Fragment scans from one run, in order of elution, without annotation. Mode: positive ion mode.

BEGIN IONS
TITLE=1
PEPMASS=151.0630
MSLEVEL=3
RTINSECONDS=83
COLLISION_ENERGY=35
53.0390 2
77.0394 2
78.0465 2
79.0542 6
80.0401 2
80.0495 8
81.0572 5
83.9426 1
92.0494 7
94.0655 7
95.0724 1
105.0573 7
106.0652 46
107.0733 15
108.0446 24
122.0604 2
136.0394 23
148.1721 2
151.0628 100
END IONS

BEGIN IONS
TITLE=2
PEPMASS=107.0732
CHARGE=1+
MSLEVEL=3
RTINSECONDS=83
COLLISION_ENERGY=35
65.0391 16
77.0393 6
79.0546 11
80.0501 4
92.0497 100
94.1428 4
95.0491 4
107.0731 94
END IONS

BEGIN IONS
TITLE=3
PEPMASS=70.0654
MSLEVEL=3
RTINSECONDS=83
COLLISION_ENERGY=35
59.3174 3
68.0499 5
70.0653 100
END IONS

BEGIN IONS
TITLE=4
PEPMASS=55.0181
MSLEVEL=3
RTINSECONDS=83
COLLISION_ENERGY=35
50.6883 100
50.7773 78
50.7827 91
END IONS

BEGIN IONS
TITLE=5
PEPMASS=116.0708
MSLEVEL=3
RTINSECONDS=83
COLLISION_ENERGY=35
60.1242 100
72.4014 99
END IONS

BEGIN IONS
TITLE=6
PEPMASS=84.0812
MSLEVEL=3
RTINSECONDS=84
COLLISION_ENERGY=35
55.0544 9
56.0497 74
67.0547 4
68.0496 1
69.0578 2
82.0658 4
84.0810 100
END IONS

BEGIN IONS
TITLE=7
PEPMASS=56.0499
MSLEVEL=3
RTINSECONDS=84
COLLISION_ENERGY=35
56.0499 100
END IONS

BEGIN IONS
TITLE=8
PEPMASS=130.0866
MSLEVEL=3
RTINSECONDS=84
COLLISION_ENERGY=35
58.6086 42
84.0813 100
END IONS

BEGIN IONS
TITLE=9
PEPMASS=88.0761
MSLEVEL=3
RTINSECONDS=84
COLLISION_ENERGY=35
66.9767 100
END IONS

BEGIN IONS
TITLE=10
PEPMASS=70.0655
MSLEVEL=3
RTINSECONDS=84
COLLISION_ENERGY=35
54.0341 54
55.0416 50
70.0654 100
END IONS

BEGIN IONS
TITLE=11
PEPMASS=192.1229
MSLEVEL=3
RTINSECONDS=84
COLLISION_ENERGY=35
148.1714 100
178.2662 59
178.2976 100
END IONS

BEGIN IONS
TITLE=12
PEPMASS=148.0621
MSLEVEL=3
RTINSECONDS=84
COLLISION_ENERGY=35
119.0353 92
121.0510 18
137.0465 8
148.0618 100
END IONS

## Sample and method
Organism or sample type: Homo sapiens
Instrument: Thermo Fusion Tribrid Orbitrap
Material: feces
Extract: 80% methanol with 0.1% formic acid
Sample: treatment: defined diet; chromatography: Reversed phase; BEH C18 column (2.1 × 100 mm, 1.7 µm particle size; )
Project: Global profiling for human feces
